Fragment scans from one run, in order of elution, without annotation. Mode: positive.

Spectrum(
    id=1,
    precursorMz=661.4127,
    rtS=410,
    ms2=[(133.0915, 127), (227.2006, 179), (254.2526, 106), (337.0359, 87), (365.1096, 119), (365.1361, 135), (366.1371, 86), (461.2401, 73), (659.4919, 92), (661.4143, 1000)]
)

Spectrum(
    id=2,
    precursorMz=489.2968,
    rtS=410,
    ms2=[(227.2018, 238), (233.0471, 164), (255.2275, 571), (257.2221, 164), (277.0880, 177), (293.1752, 148), (435.2147, 148), (469.3304, 171), (486.2582, 240), (487.3328, 1000)]
)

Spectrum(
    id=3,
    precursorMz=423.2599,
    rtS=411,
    ms2=[(133.0848, 240), (177.1128, 151), (180.9632, 152), (180.9876, 613), (227.1969, 116), (237.0515, 219), (255.2304, 1000), (349.1714, 113), (367.1757, 167), (423.2632, 822)]
)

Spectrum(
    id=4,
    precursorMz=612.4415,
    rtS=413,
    ms2=[(193.1268, 50), (207.1845, 49), (217.1198, 64), (227.1959, 284), (228.2043, 65), (248.1688, 54), (273.0060, 60), (398.2133, 49), (451.3350, 53), (612.4357, 1000)]
)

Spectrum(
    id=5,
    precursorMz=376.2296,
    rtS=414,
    ms2=[(161.0567, 258), (174.0728, 271), (207.0496, 436), (227.2025, 649), (233.0699, 351), (251.0776, 348), (255.2279, 712), (277.0966, 381), (365.1414, 249), (376.2267, 1000)]
)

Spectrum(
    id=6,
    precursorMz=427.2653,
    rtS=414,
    ms2=[(179.0685, 45), (195.0669, 31), (207.0641, 117), (225.0769, 60), (271.2123, 32), (281.1364, 129), (299.1584, 53), (309.1956, 34), (355.2156, 30), (427.2653, 1000)]
)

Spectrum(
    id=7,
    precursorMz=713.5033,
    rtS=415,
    ms2=[(255.2312, 1000), (256.2363, 156), (647.4247, 83), (713.5002, 111)]
)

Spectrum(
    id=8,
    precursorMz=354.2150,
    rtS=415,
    ms2=[(111.1184, 462), (174.0542, 603), (207.0627, 680), (233.0594, 667), (255.2334, 962), (263.2391, 1000), (277.0880, 821), (280.2336, 487), (321.1259, 564), (331.2987, 564)]
)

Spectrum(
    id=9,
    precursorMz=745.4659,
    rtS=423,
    ms2=[(199.1346, 122), (227.1966, 90), (395.2264, 645), (396.2121, 138), (396.2410, 194), (491.2096, 105), (591.3354, 152), (607.3195, 146), (743.4529, 120), (745.4666, 1000)]
)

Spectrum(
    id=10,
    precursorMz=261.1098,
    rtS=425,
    ms2=[(164.9662, 40), (261.1071, 1000)]
)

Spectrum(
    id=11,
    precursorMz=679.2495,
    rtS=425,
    ms2=[(98.9864, 118), (227.2025, 46), (325.1994, 49), (337.1011, 453), (338.1082, 131), (351.2592, 112), (365.1373, 1000), (366.1381, 230)]
)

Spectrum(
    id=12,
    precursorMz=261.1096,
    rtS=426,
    ms2=[(166.9156, 42), (261.1094, 1000)]
)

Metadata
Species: Homo sapiens
Instrument: maXis
Extract: 80% methanol
Method: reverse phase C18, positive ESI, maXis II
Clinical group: deceased
Material: skin swab
Treatment: decomposition of donor body outdoors
Project: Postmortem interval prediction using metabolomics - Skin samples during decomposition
